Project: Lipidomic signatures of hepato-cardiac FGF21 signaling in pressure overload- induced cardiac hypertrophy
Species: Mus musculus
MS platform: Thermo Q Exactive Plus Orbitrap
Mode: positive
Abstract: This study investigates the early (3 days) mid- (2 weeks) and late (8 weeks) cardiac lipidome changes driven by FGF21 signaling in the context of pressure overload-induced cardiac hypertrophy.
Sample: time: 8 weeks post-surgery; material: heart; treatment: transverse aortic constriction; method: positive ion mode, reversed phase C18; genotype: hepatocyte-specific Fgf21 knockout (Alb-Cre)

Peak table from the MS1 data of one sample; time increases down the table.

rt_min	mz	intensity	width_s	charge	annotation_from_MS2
7.26	252.2182	4.1e6	78	1
7.26	292.2132	4.1e6	105	-
7.26	249.2074	4.0e6	105	-	C14H25N4+
7.26	151.1232	4.0e6	105	-	C9H15N2+
7.26	176.1185	2.8e6	105	-
7.26	235.1917	2.6e6	13	-
7.26	234.1854	2.3e6	103	-
7.26	889.6443	2.0e6	12	1
7.26	237.2073	1.6e6	105	-
7.29	224.1758	1.0e7	105	-
7.29	228.1708	1.0e7	59	1
7.29	270.2176	4.5e6	65	-
7.29	265.2023	4.0e6	65	-
7.29	208.1810	3.5e6	105	-
7.29	253.2023	2.2e6	78	-
7.29	153.1105	2.2e6	107	-
7.29	290.2339	2.1e6	80	-
7.29	306.2288	1.7e6	78	-
7.29	223.1918	1.7e6	103	-	C12H23N4+
7.29	796.5266	1.6e6	14	1
7.29	804.5558	1.4e6	12	1
7.33	292.2495	1.1e7	78	-
7.33	251.1866	5.0e6	105	-
7.33	306.2652	4.8e6	67	-
7.33	276.2071	4.3e6	65	1
7.33	822.6024	3.6e6	13	1
7.33	182.1542	3.3e6	105	-	C11H20NO+
7.33	278.2339	3.3e6	80	1
7.33	239.1866	1.8e6	67	-
7.33	226.1914	1.4e6	78	-
7.33	229.1549	1.4e6	63	-
7.33	265.1911	1.2e6	80	-
7.33	194.1542	1.2e6	107	-
7.36	237.1599	9.8e6	80	-	C13H21N2O2+
7.36	256.2020	8.2e6	63	-	C13H26N3O2+
7.36	233.1650	2.1e6	65	-
7.36	228.1959	2.1e6	105	-
7.36	266.2339	2.0e6	65	-
7.39	203.1545	3.1e7	105	-	C13H19N2+
7.39	222.1603	3.0e7	65	1	C12H20N3O+
7.39	217.1701	6.7e6	105	1	C14H21N2+
7.39	238.1551	3.1e6	65	-
7.39	213.1599	2.5e6	80	-
7.39	221.1762	2.2e6	72	-
7.39	185.1287	2.1e6	49	-
7.39	234.1602	2.0e6	80	-
7.39	212.1839	1.9e6	105	-
7.39	252.1707	1.7e6	65	-
7.39	209.1286	1.6e6	80	-
7.39	252.1231	1.6e6	80	-
7.39	251.2230	1.4e6	78	-
7.39	257.1860	1.3e6	76	-
7.39	266.1863	1.3e6	76	-
7.39	174.1491	1.3e6	105	-
7.39	280.2020	1.2e6	63	-
7.42	236.1759	2.6e7	65	1	C13H22N3O+
7.42	750.5451	1.2e7	9	1
7.42	250.1915	7.0e6	63	-
7.42	194.1654	6.8e6	76	-	C11H20N3+
7.42	178.1341	5.3e6	80	-
7.42	242.1863	5.0e6	63	1
7.42	241.2023	4.3e6	63	-
7.42	277.2023	4.2e6	65	1
7.42	248.1758	3.2e6	80	-
7.42	185.1650	2.7e6	78	-	C10H21N2O+
7.42	199.1443	2.5e6	103	-
7.42	237.1961	2.2e6	67	-
7.42	197.1287	2.2e6	105	-	C10H17N2O2+
7.42	190.1342	2.0e6	57	-
7.42	222.1965	1.7e6	65	-
7.42	225.1599	1.7e6	105	-	C12H21N2O2+
7.42	267.2543	1.6e6	78	-
7.42	198.1603	1.6e6	78	-
7.42	243.1704	1.6e6	76	-
7.42	201.1599	1.5e6	78	-
7.42	247.1806	1.5e6	107	-
7.42	186.1239	1.2e6	42	-
7.45	742.5762	1.7e7	13	1
7.45	768.5917	6.3e6	17	1	PC O-36:4, C44H82NO7P [M+H]+
7.45	264.2071	2.5e6	63	-
7.45	214.1552	1.7e6	53	-
7.45	255.2179	1.5e6	65	-
7.45	273.2074	1.5e6	63	-
7.45	267.2179	1.2e6	63	-
7.48	221.1650	4.9e6	105	-	C13H21N2O+
7.48	251.1755	2.6e6	105	-
7.48	262.1914	2.4e6	65	-
7.48	220.1810	1.6e6	80	-
7.51	766.5399	1.1e7	15	1	C43H77NO8P+
7.51	235.1807	2.4e6	105	-
7.51	279.2179	2.3e6	80	-
7.51	223.1442	2.0e6	105	-	C12H19N2O2+
7.51	208.1334	1.3e6	80	-
7.54	772.5867	2.2e7	10	1	C43H83NO8P+
7.54	794.6074	1.5e7	8	1	PC O-38:5, C46H84NO7P [M+H]+
7.54	804.5917	5.4e6	10	1
7.54	776.5612	3.4e6	10	1
7.58	856.5821	1.9e6	28	-	C48H84NO8P [M+Na]+
7.58	798.6036	1.2e6	10	1	C45H85NO8P+
7.61	724.5292	2.8e7	12	1
7.61	810.6030	1.0e7	12	1	PC 38:4, C46H84NO8P [M+H]+
7.68	834.5968	2.8e9	12	1	C48H85NO8P+
7.68	184.0735	4.8e7	12	1
7.68	208.7743	2.1e6	8	-
7.71	731.6082	5.4e7	12	1	SM 36:1;O2, C41H83N2O6P [M+H]+
7.71	744.5916	8.5e6	14	1
7.74	754.5393	3.7e6	12	1	PE 37:4, C42H76NO8P [M+H]+
7.78	750.5447	4.2e7	12	1
7.78	860.6161	1.2e7	12	1
7.78	768.5554	1.9e6	12	1
7.81	762.5446	6.0e6	12	1	C44H77NO7P+
7.81	790.7745	5.9e6	10	1
7.81	792.5916	2.4e6	14	1
7.84	734.5715	2.9e8	12	1
7.84	789.7688	3.4e6	12	-
7.84	1468.1331	3.0e6	8	1
7.84	780.5559	1.4e6	8	-
7.84	806.6075	1.3e6	12	1
7.84	788.7626	1.2e6	12	-
7.88	770.6070	2.6e6	15	1
7.91	682.5419	2.0e6	10	1
7.94	776.5597	6.8e6	11	1
7.97	163.1231	7.7e6	33	-	C10H15N2+
7.97	249.1963	1.4e6	33	-
8.00	700.5292	1.9e7	9	1
8.00	238.1632	1.2e6	29	-
8.03	757.6256	1.3e7	15	1	SM 38:2;O2, C43H85N2O6P [M+H]+
8.07	760.5838	5.8e8	17	1	PC 34:1, C42H82NO8P [M+H]+
8.07	782.5678	2.6e6	15	1	C42H82NNaO8P+
8.07	730.5402	2.0e6	9	1
8.10	752.5616	2.5e6	12	1
8.10	820.5873	1.3e6	12	1
8.13	762.5458	1.6e7	10	1
8.23	726.5445	5.6e6	14	1
8.26	792.5541	9.7e8	12	1	PE 40:6, C45H78NO8P [M+H]+
8.26	810.5999	8.8e8	12	1	PC 38:4, C46H84NO8P [M+H]+
8.26	651.5358	1.0e7	12	1
8.26	907.6547	8.7e6	14	1
8.36	818.5696	1.4e7	8	1
8.39	836.6162	1.3e8	12	1
8.46	750.5450	6.0e6	13	1
8.49	848.6172	6.3e6	15	1	C49H87NO8P+
8.56	733.6232	1.8e6	9	1	SM 36:0;O2, C41H85N2O6P [M+H]+
8.56	605.5512	1.6e6	17	1
8.62	818.6067	2.3e7	13	1	PC O-40:7, C48H84NO7P [M+H]+
8.65	786.5993	4.5e8	13	1	PC 36:2, C44H84NO8P [M+H]+
8.68	718.5395	8.9e6	15	1	PE 34:1, C39H76NO8P [M+H]+
8.68	808.5833	2.8e6	15	1
8.71	812.6178	1.1e7	15	1
8.75	638.6094	1.3e6	17	-
8.78	778.5552	8.4e7	10	1
8.78	722.5288	2.1e7	10	1
8.78	790.5545	6.9e6	10	1
8.78	804.5696	4.8e6	10	1
8.78	850.6092	3.7e6	8	1
8.78	836.5968	2.3e6	10	1
8.78	264.2182	2.2e6	157	-
8.78	853.6023	2.0e6	10	1
8.78	867.6172	1.9e6	10	1
8.78	738.5444	1.8e6	10	-
8.78	808.5646	1.6e6	8	-
8.78	818.5877	1.5e6	8	1
8.78	839.5873	1.3e6	8	1
8.81	663.4553	4.0e7	10	1
8.81	680.4813	3.9e6	10	1
8.81	791.5855	2.9e6	10	1
8.81	863.6069	2.4e6	10	1
8.81	864.6284	1.8e6	10	1
8.85	235.1918	2.5e6	40	-
8.87	768.5545	3.4e8	11	1
8.87	848.6177	5.7e7	11	1	C49H87NO8P+
8.87	627.5359	5.5e6	11	1
8.90	745.6237	2.0e7	11	1	SM 37:1;O2, C42H85N2O6P [M+H]+
8.90	883.6549	7.9e6	13	1
8.90	790.5371	1.5e6	21	-
8.94	718.5760	3.9e6	17	1	PC O-32:1, C40H80NO7P [M+H]+
8.94	771.6388	1.6e6	11	-
8.97	794.5707	2.8e7	12	1	PE 40:5, C45H80NO8P [M+H]+
9.07	748.5866	3.3e6	17	1	PC 33:0, C41H82NO8P [M+H]+
9.10	820.6231	5.1e6	19	1	PC O-40:6, C48H86NO7P [M+H]+
9.10	806.5709	4.3e6	19	1
9.10	634.5418	2.0e6	9	-
9.22	862.6333	3.6e6	15	1	PC 42:6, C50H88NO8P [M+H]+
9.25	744.5907	2.0e7	13	1
9.25	859.6549	2.8e6	11	1
9.28	744.5559	7.7e7	12	1
9.28	836.6175	4.6e7	12	1
9.28	774.6029	9.2e6	19	1
9.28	603.5354	1.5e6	12	-
9.32	812.6175	4.5e7	13	1	PC 38:3, C46H86NO8P [M+H]+
9.32	771.6395	4.9e6	12	1	SM 39:2;O2, C44H87N2O6P [M+H]+
9.32	752.5604	3.7e6	13	1
9.32	184.0736	3.6e6	15	-
9.32	770.5721	2.7e6	13	1
9.35	776.5593	3.1e8	11	1	C45H79NO7P+
9.35	720.5915	8.2e6	15	1	PC O-32:0, C40H82NO7P [M+H]+
9.35	891.6600	4.0e6	11	1
9.35	794.6065	3.1e6	13	1	PC O-38:5, C46H84NO7P [M+H]+
9.35	635.5407	1.8e6	11	1
9.35	294.3155	1.6e6	11	-
